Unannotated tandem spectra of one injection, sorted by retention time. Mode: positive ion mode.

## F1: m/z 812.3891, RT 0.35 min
MAJOR: 812.3881
MODERATE: 714.6219, 518.6680, 680.3971, 433.2091, 714.4260, 678.4023, 338.6886, 777.3567, 336.6899, 616.6464, 472.5769, 662.4299, 112.8963, 534.6445, 649.3046, 294.8734, 292.8759, 664.4218, 320.7160, 334.6951, 262.7584
MINOR: 264.7549, 270.8299, 632.5978, 714.3456, 604.4696, 322.7155

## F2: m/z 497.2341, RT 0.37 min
MAJOR: 497.2363
MODERATE: 136.9401, 316.9209, 218.9428, 234.9178, 300.9461, 398.9231
MINOR: 332.8958, 414.8955, 398.9774

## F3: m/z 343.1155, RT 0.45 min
MAJOR: 343.1153, 245.1064, 136.9403
MODERATE: 283.1055, 282.8512, 283.0616, 301.1372
MINOR: 261.0349, 255.1097, 326.1880, 114.8919, 283.1487, 163.1087, 245.0305, 112.8932, 176.8742, 325.1650, 301.2138, 261.0879, 260.9293, 163.0788, 162.1048, 237.0957, 209.1136, 182.1544, 167.0669, 178.8696, 213.0571

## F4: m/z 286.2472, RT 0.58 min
MAJOR: 201.0547, 115.0548, 135.0442
MODERATE: 143.0494, 171.0437, 173.0599
MINOR: 159.0440, 59.0636, 151.0993, 112.0762, 69.0717, 268.1913

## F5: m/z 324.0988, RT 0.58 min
MAJOR: 324.0994, 280.1801, 175.1225
MODERATE: 223.1091, 282.1750, 150.1268, 195.0358, 294.1949, 130.1573, 264.1546, 282.1103, 282.1411
MINOR: 179.1141, 121.0890, 289.1698, 222.1309, 149.0262, 59.0623, 115.0540, 307.2498, 235.1794, 264.0950, 139.0121, 261.1803, 109.0730, 171.0446, 195.1177, 123.1223

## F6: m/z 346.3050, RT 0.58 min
MAJOR: 59.0637, 346.3081, 329.0063, 98.9851
MODERATE: 252.9975, 174.9920, 264.1759, 311.2202, 176.9893, 293.2074, 250.9991, 279.2287, 118.0676
MINOR: 236.1799, 311.2563, 288.1497, 254.2498, 328.1241, 91.0546, 311.2339, 157.0883, 131.0729, 275.1963, 111.0916, 329.1894, 137.0926, 287.1485, 175.1221

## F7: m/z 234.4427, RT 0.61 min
MAJOR: 86.0989
MODERATE: 58.0695
MINOR: 234.4428, 85.8335

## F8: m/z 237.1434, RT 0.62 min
MAJOR: 86.0987, 87.1018, 88.1045
MODERATE: 58.0684
MINOR: 59.0721, 116.9683, 195.0354, 235.1796

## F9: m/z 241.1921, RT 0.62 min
MAJOR: 98.9764, 140.0023
MODERATE: 159.0325, 158.9977, 209.0599, 200.0605, 86.0994
MINOR: 54.9953, 92.1071, 71.9538, 158.0150, 116.9873, 200.0208, 127.0902, 92.0706, 54.9863

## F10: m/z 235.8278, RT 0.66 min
MAJOR: 86.0987, 87.1015
MODERATE: 58.0695, 59.0718

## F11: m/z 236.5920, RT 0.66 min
MAJOR: 86.0986, 87.1017
MODERATE: 58.0689
MINOR: 59.0717, 88.1042

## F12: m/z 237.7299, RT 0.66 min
MAJOR: 87.1010, 86.0978, 88.1049
MODERATE: 58.0696, 196.0369, 116.9703
MINOR: 195.0361, 89.1074, 59.0710, 59.0849, 117.9700, 221.1552, 196.1436, 112.0494

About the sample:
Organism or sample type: Homo sapiens
Sample: method: QTOF positive mode; material: white subcutaneous adipose tissue
Project: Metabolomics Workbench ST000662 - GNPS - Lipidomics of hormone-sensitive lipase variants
